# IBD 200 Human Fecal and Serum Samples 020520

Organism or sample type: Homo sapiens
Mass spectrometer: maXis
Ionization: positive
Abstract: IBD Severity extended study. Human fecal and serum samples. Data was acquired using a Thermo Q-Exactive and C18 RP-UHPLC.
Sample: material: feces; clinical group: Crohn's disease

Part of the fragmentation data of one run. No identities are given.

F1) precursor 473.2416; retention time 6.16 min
182.085:3 197.075:3 205.080:4 209.070:3 269.100:4 357.279:3 395.227:29 396.233:7 413.234:41 414.237:10 415.281:4 431.245:100 432.250:11 449.256:91 450.266:13 467.267:11

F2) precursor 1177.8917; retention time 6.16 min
357.278:100 358.281:26 359.284:3 375.288:38 376.292:9 393.299:9 749.572:5 785.593:22 786.597:12 787.599:3

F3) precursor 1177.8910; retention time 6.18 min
357.278:100 358.281:26 359.284:3 375.289:37 376.292:10 393.299:9 749.572:5 785.594:24 786.597:13 787.600:4

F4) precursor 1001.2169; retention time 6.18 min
357.279:54 358.282:19 415.282:58 416.285:14 590.411:7 599.413:7 611.428:100 611.930:73 612.431:30 612.936:6 777.559:7 778.053:8 778.552:7 786.554:8 787.551:6 795.563:17 796.063:11 804.562:15 805.074:18 805.543:15 807.576:20 808.584:11

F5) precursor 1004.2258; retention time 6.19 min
357.278:72 358.281:17 415.281:52 416.284:10 433.294:7 590.407:7 599.412:8 599.919:7 611.427:100 611.930:75 612.429:33 612.934:11 786.555:9 787.059:8 795.566:10 796.063:13 796.568:7 804.568:13 805.069:20 805.561:14 807.575:17 808.584:15

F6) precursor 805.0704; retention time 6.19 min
357.279:21 358.281:5 415.281:100 416.285:19 433.291:9

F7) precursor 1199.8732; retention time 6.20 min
415.281:61 416.286:15 433.291:4 611.430:11 611.930:10 612.433:4 804.570:3 807.576:100 808.579:49 809.582:14

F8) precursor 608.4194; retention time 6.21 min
121.100:3 135.113:4 175.146:6 275.201:5 357.278:100 358.282:30 359.282:4 415.281:15 416.285:9 431.249:23 432.251:5 433.293:5 449.257:39 450.263:10 467.271:3

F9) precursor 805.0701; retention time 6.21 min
357.278:14 358.281:4 415.281:100 416.285:21 433.291:11

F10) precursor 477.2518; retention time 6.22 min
80.947:6 82.945:9 95.082:4 120.963:3 137.090:3 395.228:35 396.231:8 399.209:3 403.245:3 413.237:48 414.233:10 415.283:3 431.247:93 432.249:25 449.258:100 450.260:25 451.262:5 452.263:3 467.264:6

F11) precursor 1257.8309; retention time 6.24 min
415.280:8 473.241:100 474.245:34 475.238:23 476.240:4 701.374:4 807.567:4 808.588:4 865.535:31 866.535:15 867.536:9 868.544:8

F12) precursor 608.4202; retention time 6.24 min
197.079:4 209.077:4 213.069:3 243.209:3 251.130:4 267.116:4 303.172:4 357.280:100 358.285:36 415.283:12 431.245:22 432.251:3 433.248:5 449.258:17 450.260:8 451.253:3 605.296:5 605.367:3 606.489:3

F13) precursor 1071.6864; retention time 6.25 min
163.059:12 179.174:5 245.222:16 246.226:4 263.236:83 264.238:14 281.246:4 283.079:3 337.273:36 338.276:11 355.283:100 356.289:23 357.273:6 358.281:3 389.264:4 425.297:5 426.297:4 499.326:14 519.347:4 661.377:15

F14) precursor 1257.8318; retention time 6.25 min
415.282:4 473.240:100 474.245:25 475.237:33 476.243:8 829.564:5 865.536:33 866.538:25 867.533:19 868.530:6

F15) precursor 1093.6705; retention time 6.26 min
701.371:100 702.376:33 703.375:14

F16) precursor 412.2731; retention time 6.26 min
109.100:7 119.085:3 123.113:4 135.114:6 145.098:4 147.117:5 163.147:8 167.104:4 175.147:5 195.136:6 201.163:3 215.177:5 221.154:4 225.160:3 243.215:5 261.185:4 275.199:4 321.262:5 339.268:8 357.278:100 358.282:29 395.233:4

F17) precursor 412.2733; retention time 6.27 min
95.084:6 107.087:5 119.084:6 121.101:6 123.041:5 125.094:5 147.118:9 149.129:6 161.131:7 163.146:5 201.161:7 203.185:5 209.155:5 215.180:4 221.152:8 261.184:4 275.195:5 357.277:100 358.284:22 359.285:5 395.226:5 397.305:10

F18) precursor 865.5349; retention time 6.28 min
306.278:33 357.274:3 358.278:3 415.281:4 416.277:3 437.262:6 449.252:4 473.240:100 473.322:19 474.247:27 475.240:33 476.235:7 479.251:4

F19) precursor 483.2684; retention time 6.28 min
95.082:5 149.129:6 151.078:5 155.006:10 175.145:6 251.123:5 275.202:6 299.259:24 308.284:19 313.139:6 413.234:5 437.262:100 438.264:26 481.256:7 483.272:6

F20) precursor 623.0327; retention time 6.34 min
162.109:9 287.942:5 331.950:6 393.968:10 413.978:8 415.973:12 455.986:24 457.984:5 475.996:17 477.989:36 540.007:92 541.009:9 558.020:32 559.024:7 623.031:100

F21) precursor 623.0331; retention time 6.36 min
331.950:5 351.957:6 393.968:19 395.965:5 413.976:10 415.974:11 455.987:14 456.989:6 457.982:6 475.990:20 476.994:4 477.985:37 478.985:6 540.006:100 541.008:10 558.017:35 623.030:94

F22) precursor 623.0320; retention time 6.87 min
274.933:4 289.944:5 331.952:13 333.947:5 351.964:4 393.973:15 413.976:13 415.973:13 455.990:14 457.985:5 475.992:10 477.985:29 478.991:4 540.004:90 541.010:9 558.018:29 623.033:100

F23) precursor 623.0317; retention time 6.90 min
291.940:8 292.925:4 309.949:4 331.952:8 353.953:5 373.962:4 393.970:13 413.977:8 415.971:8 455.985:16 457.975:5 475.994:11 477.988:35 478.984:5 540.005:100 541.013:10 558.014:30 559.018:5 623.031:92

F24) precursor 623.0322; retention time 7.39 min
290.931:4 291.937:5 331.956:9 352.947:4 353.956:5 393.970:22 395.964:6 413.976:12 415.974:20 455.988:18 457.980:6 475.990:21 477.989:36 540.004:87 541.007:12 558.016:35 602.026:5 623.033:100

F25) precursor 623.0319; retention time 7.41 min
167.999:4 290.929:4 331.953:6 352.942:5 353.947:4 393.967:14 413.975:10 415.971:19 455.987:15 457.982:5 475.991:19 477.985:36 478.988:5 540.005:100 541.011:9 558.019:28 623.031:94

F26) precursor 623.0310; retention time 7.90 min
289.939:4 291.938:4 331.953:9 351.956:8 353.953:5 373.956:4 393.970:12 395.963:5 413.982:7 415.971:11 416.955:4 455.985:17 475.996:19 476.987:3 477.990:38 478.986:7 540.007:78 541.006:10 558.013:23 559.019:5 602.030:4 623.033:100

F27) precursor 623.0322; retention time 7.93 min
206.967:4 290.926:5 291.934:4 331.955:6 393.970:19 395.966:5 411.979:4 413.972:11 415.972:15 455.988:12 457.990:4 475.994:17 477.989:34 478.989:4 540.005:94 541.004:9 558.016:35 559.017:5 602.011:5 623.032:100

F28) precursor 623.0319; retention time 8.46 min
125.989:5 137.055:5 289.938:5 331.950:8 351.958:6 352.957:3 353.956:5 354.936:3 393.968:13 413.975:6 415.970:11 455.987:14 457.975:4 475.993:7 477.986:28 478.991:3 540.004:68 541.006:9 558.014:21 623.033:100

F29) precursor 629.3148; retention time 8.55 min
247.241:13 265.251:23 266.254:4 297.277:100 298.280:16

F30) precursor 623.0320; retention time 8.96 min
125.992:4 237.105:5 292.918:5 309.957:5 331.957:6 371.965:5 393.968:11 415.968:7 455.990:13 476.001:13 477.989:19 540.007:84 541.016:15 558.015:23 559.017:6 623.031:100

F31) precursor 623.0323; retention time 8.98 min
123.040:5 226.949:6 269.936:7 288.929:4 289.945:5 291.939:4 331.955:7 373.963:6 393.968:12 413.977:10 415.972:21 416.954:4 455.989:18 457.982:7 475.988:17 477.985:31 478.985:6 540.005:96 541.007:13 558.016:29 559.021:6 623.031:100

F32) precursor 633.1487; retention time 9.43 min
158.961:7 197.077:4 226.953:17 279.154:5 295.146:5 307.148:7 630.438:4 633.149:100

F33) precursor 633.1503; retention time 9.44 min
80.947:2 121.060:3 123.041:5 137.056:2 179.101:3 181.083:2 189.016:2 200.949:3 205.119:2 221.112:3 226.875:2 226.951:2 237.112:2 251.121:3 283.116:2 357.067:5 573.291:2 573.444:2 629.472:2 630.462:3 631.503:4 633.150:100

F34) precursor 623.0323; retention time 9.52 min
123.042:8 158.963:4 221.114:4 226.951:8 237.110:5 242.850:6 248.979:5 253.100:8 271.111:4 331.953:8 351.956:5 353.954:6 393.971:10 413.972:10 415.976:5 455.986:6 457.987:4 475.990:20 477.989:18 540.005:81 558.020:18 623.032:100

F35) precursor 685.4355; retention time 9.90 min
123.041:7 137.057:5 179.066:10 181.044:5 181.081:5 197.074:5 216.922:9 226.950:8 235.127:5 237.111:4 249.104:4 251.119:4 253.109:9 253.148:5 281.096:5 295.143:4 327.140:4 337.170:6 355.107:4 367.127:4 409.248:4 685.435:100

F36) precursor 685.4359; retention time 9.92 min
123.039:15 137.057:11 158.963:5 179.066:6 181.043:6 181.084:5 193.083:5 195.097:6 197.077:10 200.945:8 216.921:11 221.111:8 226.951:10 235.128:6 237.108:10 295.147:7 311.190:5 367.173:8 423.202:5 683.530:7 683.600:9 685.440:100

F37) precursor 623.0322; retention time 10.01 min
80.948:10 123.039:19 137.057:10 179.067:8 181.087:9 193.078:8 195.096:8 211.091:7 216.916:14 226.947:7 267.940:9 269.936:10 393.968:8 395.972:15 413.982:13 455.982:10 457.979:10 477.986:27 540.006:100 540.994:17 558.021:14 623.033:67

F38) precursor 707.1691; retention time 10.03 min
123.040:8 153.050:4 158.961:4 179.067:4 193.083:4 200.951:10 216.918:5 218.917:3 219.063:4 221.081:3 226.950:9 237.112:4 253.102:6 309.163:4 311.142:3 360.029:4 367.175:3 704.463:3 704.549:3 707.169:100

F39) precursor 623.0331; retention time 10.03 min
101.058:8 216.922:8 221.113:9 226.952:24 251.121:8 284.816:10 290.924:11 295.160:10 331.951:10 393.969:22 395.966:12 415.983:10 455.988:15 457.985:8 475.998:29 477.990:29 478.987:8 540.006:92 542.010:8 558.015:29 620.421:10 623.034:100

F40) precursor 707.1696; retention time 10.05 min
64.976:5 90.978:4 123.037:5 179.064:4 197.077:12 200.949:15 216.923:8 226.949:10 227.951:4 235.160:4 252.880:4 293.131:6 323.147:4 355.189:4 367.164:6 378.820:4 403.280:5 404.914:4 705.443:4 705.516:5 705.553:5 707.169:100

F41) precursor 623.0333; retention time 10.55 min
90.975:14 123.041:9 125.990:15 132.987:11 137.053:10 158.962:20 163.071:15 216.921:54 218.920:20 223.093:10 226.951:55 334.219:10 415.964:12 455.996:12 475.997:15 477.985:26 540.004:87 558.013:31 619.448:10 620.442:11 621.419:18 623.030:100

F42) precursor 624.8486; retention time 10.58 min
158.963:3 216.920:7 226.951:9 353.945:3 477.990:5 540.002:13 541.010:4 558.018:5 622.027:100 623.029:16

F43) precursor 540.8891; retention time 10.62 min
123.040:17 158.963:7 181.088:6 195.099:9 197.076:8 197.110:6 200.951:100 209.073:8 211.092:7 226.953:8 235.134:6 237.108:15 253.106:8 268.936:6 281.135:6 293.131:7 295.158:8 309.124:6 334.165:6 336.923:14 538.263:12 539.283:35

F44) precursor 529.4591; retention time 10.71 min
80.945:5 90.975:19 103.011:5 107.962:5 123.041:9 132.983:5 137.052:7 155.067:6 158.962:27 184.888:7 187.035:5 191.028:6 197.079:8 200.951:19 216.921:6 226.953:7 233.112:8 235.128:6 267.113:5 527.440:12 529.457:100

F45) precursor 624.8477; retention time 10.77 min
158.963:7 216.921:5 226.948:6 267.119:3 323.143:3 415.976:3 477.989:5 540.004:10 558.003:3 622.029:100 623.028:16

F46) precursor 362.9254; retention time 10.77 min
81.068:8 90.975:100 123.041:12 128.104:7 158.962:70 179.066:11 184.886:5 193.082:9 205.085:5 207.094:5 219.110:5 223.095:6 226.951:27 237.103:8 249.121:5 251.085:7 251.125:10 305.208:5 307.149:10 361.145:7 361.236:9 361.265:8

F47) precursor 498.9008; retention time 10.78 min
90.975:13 123.040:17 137.055:6 158.963:75 179.071:6 179.102:7 181.079:10 195.098:7 197.076:6 209.075:12 223.090:11 226.950:100 227.954:8 235.128:7 237.112:10 253.104:6 253.137:7 369.193:5 496.254:6 497.232:13 497.268:9 497.310:7

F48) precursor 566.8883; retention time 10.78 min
90.976:9 123.041:11 137.056:4 158.963:9 159.043:6 197.074:5 207.100:4 226.950:100 237.110:5 263.089:5 295.112:5 311.147:4 320.189:4 321.162:4 362.920:18 401.189:4 437.225:5 441.214:4 506.279:4 565.266:9 565.298:12 565.342:10

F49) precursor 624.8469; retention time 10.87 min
90.977:3 123.038:3 216.921:7 226.950:14 477.987:4 540.005:11 558.018:4 622.028:100 623.028:16

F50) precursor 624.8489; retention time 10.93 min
90.979:4 200.951:4 216.922:9 226.949:14 323.144:4 455.980:3 477.986:4 540.007:11 558.015:5 622.027:100 623.036:12

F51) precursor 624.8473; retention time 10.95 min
90.973:4 123.041:6 137.055:4 158.963:6 200.950:4 216.923:8 218.914:4 226.949:15 237.108:4 477.986:3 540.005:15 558.018:5 622.027:100 623.032:18

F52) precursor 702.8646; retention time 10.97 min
90.975:10 123.038:14 153.053:5 158.963:14 165.049:6 174.951:6 177.086:6 181.085:9 200.952:10 226.949:100 227.956:7 231.056:10 235.160:6 238.126:7 267.124:9 294.937:18 298.965:6 336.925:6 362.926:25 368.169:6 430.917:17 497.234:6

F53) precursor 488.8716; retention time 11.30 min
82.944:5 90.974:27 123.041:12 137.056:8 158.963:32 198.080:5 200.950:5 216.921:74 218.918:24 226.949:100 227.953:6 229.081:5 229.107:5 263.160:5 284.910:5 293.131:5 297.126:6 323.145:6 487.219:6 487.287:6 487.355:16

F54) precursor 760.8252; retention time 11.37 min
123.039:19 137.055:6 158.963:12 191.065:7 193.081:11 200.949:16 216.920:36 218.917:9 226.950:100 237.115:12 269.135:6 295.148:8 351.165:6 352.897:24 354.889:20 361.118:6 362.924:9 381.184:6 420.887:28 488.872:6 757.410:8 757.625:6

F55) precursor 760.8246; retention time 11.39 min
137.053:13 158.961:13 159.038:9 211.095:12 216.919:43 218.915:10 226.950:100 227.955:16 235.134:9 253.101:8 269.136:13 337.170:7 341.161:8 352.898:34 354.885:9 362.920:18 420.883:13 421.891:9 488.867:7 697.631:9 757.390:7 757.663:9

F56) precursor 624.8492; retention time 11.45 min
90.975:8 123.041:7 158.962:8 200.951:4 216.919:13 226.950:22 237.105:3 352.894:5 455.983:5 477.991:6 540.009:14 558.008:4 622.027:100 623.029:10

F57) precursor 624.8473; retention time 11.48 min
90.976:6 123.040:3 158.962:8 200.950:4 216.921:7 226.949:15 228.958:4 237.107:3 415.976:3 540.003:12 622.028:100 623.030:14

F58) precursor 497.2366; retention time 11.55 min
90.975:57 121.058:9 123.039:14 135.077:8 137.055:12 139.035:7 158.963:100 177.090:7 179.064:9 181.080:7 195.097:6 226.948:48 237.111:8 253.100:10 267.121:7 293.134:11 309.136:7 311.140:6 367.170:8 408.787:7 494.211:7 495.253:8

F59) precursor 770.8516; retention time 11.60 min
123.042:15 158.962:12 179.065:14 200.950:9 216.918:9 218.920:6 226.950:100 235.094:6 237.109:6 294.939:9 295.120:7 295.149:9 309.006:7 333.204:6 336.930:7 339.142:5 362.927:36 412.196:7 430.909:20 481.282:5 711.617:5 767.413:6

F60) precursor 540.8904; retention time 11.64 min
123.040:12 132.986:11 137.055:9 165.051:9 179.067:14 181.083:16 193.084:12 200.952:100 216.919:23 226.953:16 237.110:8 251.124:9 252.131:9 293.128:7 311.144:13 336.927:21 354.154:8 404.927:8 481.260:9 538.340:8 539.245:10 539.279:21

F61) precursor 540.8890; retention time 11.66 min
64.977:19 90.974:15 123.041:16 137.055:12 173.016:9 179.065:11 181.079:16 193.083:8 197.077:7 200.951:100 216.923:13 226.950:12 235.130:12 237.107:16 251.120:7 253.141:9 257.263:9 321.168:9 325.169:7 336.923:7 351.179:7 538.260:8

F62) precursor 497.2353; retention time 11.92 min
83.059:10 90.975:100 123.040:34 158.962:88 163.070:8 167.061:6 177.088:5 179.066:5 181.081:10 193.081:9 195.096:5 197.077:5 223.093:6 226.951:59 231.061:6 237.106:6 249.105:6 253.136:8 278.149:5 309.126:7 318.794:7 336.798:6

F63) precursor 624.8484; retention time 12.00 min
90.975:4 123.040:10 158.961:18 200.949:8 209.079:4 216.922:15 218.914:4 223.091:3 226.949:33 227.956:4 237.114:3 352.892:4 413.974:4 415.965:4 477.987:5 540.003:10 541.033:4 558.021:7 622.028:100 623.036:22
